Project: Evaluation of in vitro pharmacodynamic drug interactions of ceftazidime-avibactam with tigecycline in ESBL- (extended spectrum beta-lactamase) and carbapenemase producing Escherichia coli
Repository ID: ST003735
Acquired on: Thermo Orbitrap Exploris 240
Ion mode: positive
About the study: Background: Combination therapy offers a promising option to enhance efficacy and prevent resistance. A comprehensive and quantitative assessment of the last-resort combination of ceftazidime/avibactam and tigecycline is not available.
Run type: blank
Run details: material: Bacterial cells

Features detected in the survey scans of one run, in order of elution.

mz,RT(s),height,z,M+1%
370.2697,374,3.7e4,-,-
388.2539,374,3.5e4,-,-
183.0844,375,4.2e4,-,-
112.1120,375,3.5e4,-,-
236.1391,375,3.4e4,-,-
200.1109,375,3.4e4,-,-
132.0992,376,6.0e4,-,-
141.0657,376,4.2e4,-,-
98.0599,378,1.6e5,-,-
121.0646,378,9.5e4,-,-
202.1073,378,3.8e4,-,-
377.2590,378,3.4e4,-,-
367.2014,379,4.4e4,-,-
132.0653,380,1.7e6,-,-
286.1757,380,5.1e4,-,-
266.1575,380,3.7e4,-,-
225.1596,380,3.6e4,-,-
284.1714,380,4.0e5,-,-
168.0687,380,3.1e5,-,-
285.2169,380,5.1e4,-,-
116.0681,381,2.2e5,-,-
276.1550,382,6.7e4,-,-
468.3890,382,5.4e4,-,-
218.1497,382,3.9e4,-,-
243.0796,382,3.6e4,-,-
267.1338,382,3.3e4,-,-
142.0973,382,3.2e4,-,-
103.0582,383,3.2e4,-,-
106.0497,384,5.4e5,-,-
98.0599,384,1.7e5,-,-
206.0246,384,4.1e4,-,-
479.3326,384,3.4e4,-,-
166.0973,385,3.5e4,-,-
104.0705,386,1.2e6,-,-
186.1235,386,3.8e4,-,-
186.9808,386,3.8e4,-,-
151.0574,386,3.4e4,-,-
258.1447,387,3.2e4,-,-
84.0806,388,2.8e5,-,-
285.1748,388,6.2e4,-,-
